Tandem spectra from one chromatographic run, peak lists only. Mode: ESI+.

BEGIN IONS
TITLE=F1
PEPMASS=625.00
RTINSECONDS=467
84.9600 160
128.0622 53
185.0600 164
200.0838 314
201.0470 123
215.1072 313
279.0937 135
302.3061 236
327.1423 48
333.2048 52
335.1624 999
335.2175 75
336.1654 196
399.1995 148
END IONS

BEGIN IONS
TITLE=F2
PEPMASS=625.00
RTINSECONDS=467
84.9600 177
128.0625 55
185.0599 145
200.0835 313
201.0465 122
215.1075 307
279.0942 137
302.3054 180
327.1434 50
333.2041 55
335.1624 999
335.2172 78
336.1654 203
399.1994 122
END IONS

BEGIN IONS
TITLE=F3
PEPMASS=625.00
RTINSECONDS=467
84.9601 206
185.0600 146
200.0837 308
201.0470 178
215.1072 311
279.0943 185
301.0762 58
302.3051 139
309.2905 65
333.2043 76
335.1624 999
335.2186 90
336.1659 196
399.2005 116
END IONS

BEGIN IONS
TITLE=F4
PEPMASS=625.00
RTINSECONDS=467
84.9601 265
185.0610 166
200.0841 302
201.0478 202
215.1074 340
279.0937 204
302.3062 124
309.2916 93
323.1479 113
329.1374 95
335.1626 999
335.2189 135
336.1663 190
399.2009 135
END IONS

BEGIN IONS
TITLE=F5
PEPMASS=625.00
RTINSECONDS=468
84.9602 479
185.0602 139
200.0841 293
201.0469 355
215.1074 309
279.0947 390
309.2908 122
323.1480 252
329.1368 297
333.2040 184
335.1626 999
335.2194 214
336.1658 205
399.1996 184
END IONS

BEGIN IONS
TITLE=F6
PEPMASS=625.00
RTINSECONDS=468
84.9602 893
98.9617 195
200.0837 302
201.0465 594
215.1079 310
279.0947 721
301.0767 234
323.1482 547
327.1434 192
329.1370 860
333.2045 298
335.1625 999
335.2193 403
399.1998 327
END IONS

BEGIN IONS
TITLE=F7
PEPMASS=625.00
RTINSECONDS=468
84.9605 632
98.9626 170
201.0476 538
279.0945 603
301.0775 188
323.1476 525
327.1415 152
329.1371 999
330.1415 183
333.2047 296
335.1625 403
335.2194 298
351.1584 167
399.1988 347
END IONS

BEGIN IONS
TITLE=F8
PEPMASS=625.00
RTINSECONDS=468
84.9602 506
91.0547 123
201.0469 478
279.0943 532
301.0765 152
323.1477 390
327.1429 153
329.1370 999
330.1411 175
333.2046 204
335.1644 139
335.2195 240
351.1590 134
399.2000 307
END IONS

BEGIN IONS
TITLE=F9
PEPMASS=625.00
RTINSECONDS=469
84.9604 470
98.9623 125
105.0342 125
201.0470 450
279.0937 429
301.0768 134
323.1472 294
327.1425 157
329.1370 999
330.1401 157
333.2042 202
335.2195 205
351.1572 144
399.2000 329
END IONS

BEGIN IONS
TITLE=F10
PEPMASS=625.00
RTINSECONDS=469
84.9601 542
91.0550 127
201.0476 437
277.1778 132
279.0950 465
301.0774 135
323.1472 270
327.1426 180
329.1370 999
330.1399 165
333.2046 274
335.2198 266
351.1576 162
399.1993 374
END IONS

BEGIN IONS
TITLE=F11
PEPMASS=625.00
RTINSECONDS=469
84.9602 645
91.0541 139
98.9624 175
100.0762 138
201.0468 634
279.0933 595
301.0775 227
323.1471 175
327.1424 182
329.1370 999
330.1393 168
333.2046 298
335.2199 263
399.1993 391
END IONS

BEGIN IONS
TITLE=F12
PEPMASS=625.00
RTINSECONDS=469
84.9601 895
91.0545 183
97.9690 211
98.9620 222
201.0471 788
277.1768 188
279.0944 854
301.0767 255
323.1488 176
327.1420 201
329.1373 999
333.2047 449
335.2201 414
399.1992 493
END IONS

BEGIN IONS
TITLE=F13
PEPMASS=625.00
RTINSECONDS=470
84.9599 999
91.0552 191
97.9689 228
98.9622 250
100.0764 207
201.0468 848
277.1781 182
279.0943 829
289.1151 198
301.0762 313
329.1363 650
333.2037 478
335.2196 460
399.2006 386
END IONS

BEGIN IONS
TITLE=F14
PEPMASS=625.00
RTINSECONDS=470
84.9599 846
91.0547 154
97.9686 160
98.9618 213
100.0767 171
201.0472 999
279.0938 981
280.0971 169
289.1150 399
295.1329 313
301.0756 323
329.1377 159
333.2045 461
335.2193 403
END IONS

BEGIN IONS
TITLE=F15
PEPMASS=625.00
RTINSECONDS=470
84.9599 999
91.0548 176
97.9697 210
98.9618 264
100.0752 178
124.0869 150
201.0467 737
279.0933 807
289.1151 646
291.1961 147
295.1317 451
301.0744 208
333.2034 519
335.2209 476
END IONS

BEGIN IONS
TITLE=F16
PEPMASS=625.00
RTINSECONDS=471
84.9601 999
91.0551 189
95.0863 153
97.9694 208
98.9615 221
100.0769 213
201.0470 750
279.0943 959
280.0969 149
289.1153 716
295.1328 572
301.0758 295
333.2036 507
335.2204 433
END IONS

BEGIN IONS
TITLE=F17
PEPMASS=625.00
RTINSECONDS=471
84.9602 999
91.0546 185
97.9697 192
98.9614 244
100.0762 217
201.0469 926
279.0942 976
280.0974 192
289.1147 732
295.1329 633
301.0773 329
329.1382 231
333.2048 484
335.2189 463
END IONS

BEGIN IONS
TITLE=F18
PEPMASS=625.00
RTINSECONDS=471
77.0400 205
84.9600 999
95.0492 221
97.9688 204
98.9621 256
100.0754 234
201.0470 937
279.0942 879
289.1154 765
295.1318 609
301.0767 296
329.1367 480
333.2039 477
335.2194 430
END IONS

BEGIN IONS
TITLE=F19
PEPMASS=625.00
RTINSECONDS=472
77.0387 204
84.9600 999
95.0496 327
98.9623 223
100.0762 226
121.0289 295
201.0471 757
279.0944 868
289.1159 777
295.1331 554
301.0768 288
329.1367 745
333.2050 510
335.2201 432
END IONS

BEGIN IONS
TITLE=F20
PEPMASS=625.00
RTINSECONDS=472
77.0398 282
84.9603 985
95.0498 403
98.9624 249
121.0289 332
201.0471 862
279.0941 887
289.1161 656
295.1324 486
301.0757 273
329.1371 999
333.2042 423
335.2200 410
353.1735 231
END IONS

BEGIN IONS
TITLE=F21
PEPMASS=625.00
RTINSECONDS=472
77.0392 228
84.9602 725
95.0501 294
98.9617 179
121.0281 276
201.0470 657
279.0943 679
289.1153 444
295.1317 331
301.0763 225
329.1372 999
330.1405 181
333.2039 335
335.2199 307
END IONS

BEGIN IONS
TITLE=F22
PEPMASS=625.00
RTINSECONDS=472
84.9602 764
95.0499 308
98.9615 193
121.0294 376
201.0470 694
279.0939 767
289.1160 401
295.1320 294
301.0759 249
310.1796 206
329.1365 999
333.2041 290
335.2195 305
399.2002 201
END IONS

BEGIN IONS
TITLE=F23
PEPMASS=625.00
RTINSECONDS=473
77.0395 233
84.9601 826
95.0497 282
121.0296 312
201.0470 635
279.0940 656
289.1151 318
295.1323 288
310.1815 333
323.1484 228
329.1367 999
333.2038 290
335.2187 261
399.2000 283
END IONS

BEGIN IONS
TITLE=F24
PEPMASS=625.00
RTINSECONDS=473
84.9601 999
95.0497 358
121.0289 301
201.0467 716
264.1756 310
279.0941 886
289.1159 357
310.1815 640
323.1473 389
329.1363 994
333.2053 408
335.2195 381
360.2704 341
399.2016 592
END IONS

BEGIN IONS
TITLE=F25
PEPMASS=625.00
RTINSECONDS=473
84.9598 999
201.0471 872
264.1755 374
279.0940 857
301.0767 313
310.1813 909
323.1478 544
329.1371 731
332.1629 307
333.2048 417
335.2201 423
360.2688 370
399.1994 610
409.1837 637
END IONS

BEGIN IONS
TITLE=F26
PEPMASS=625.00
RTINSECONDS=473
84.9603 737
201.0465 629
264.1748 275
279.0937 663
301.0776 229
310.1812 692
323.1485 329
329.1369 321
333.2038 244
335.2200 303
360.2687 216
399.2003 472
409.1832 999
410.1873 201
END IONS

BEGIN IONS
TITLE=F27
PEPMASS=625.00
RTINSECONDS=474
84.9601 477
201.0470 377
264.1751 163
279.0944 460
310.1808 333
323.1470 174
332.1629 131
333.2047 155
335.2202 158
399.1996 249
409.1828 999
410.1866 210
563.3773 158
569.2015 136
END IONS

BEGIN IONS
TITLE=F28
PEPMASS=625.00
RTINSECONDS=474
84.9602 303
201.0469 229
264.1760 82
279.0953 260
301.0756 86
310.1804 172
323.1470 94
333.2037 97
335.2188 85
399.1992 121
409.1827 999
410.1861 184
563.3774 105
569.1989 84
END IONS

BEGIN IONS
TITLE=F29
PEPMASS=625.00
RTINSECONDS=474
84.9601 224
201.0469 181
279.0938 207
301.0767 70
310.1809 94
321.1465 96
333.2041 60
335.2194 78
399.2002 65
401.1727 64
409.1829 999
410.1864 202
563.3756 99
569.1996 70
END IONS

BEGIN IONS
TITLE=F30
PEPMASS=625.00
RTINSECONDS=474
84.9597 200
100.0766 59
201.0471 179
203.1067 51
279.0936 179
301.0770 66
321.1471 183
333.2036 56
335.2192 67
401.1725 57
409.1830 999
410.1862 190
563.3769 111
569.2001 67
END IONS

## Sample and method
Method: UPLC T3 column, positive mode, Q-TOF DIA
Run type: pooled QC
Study: CoverCrop RootExudates LCMS/MS DIA
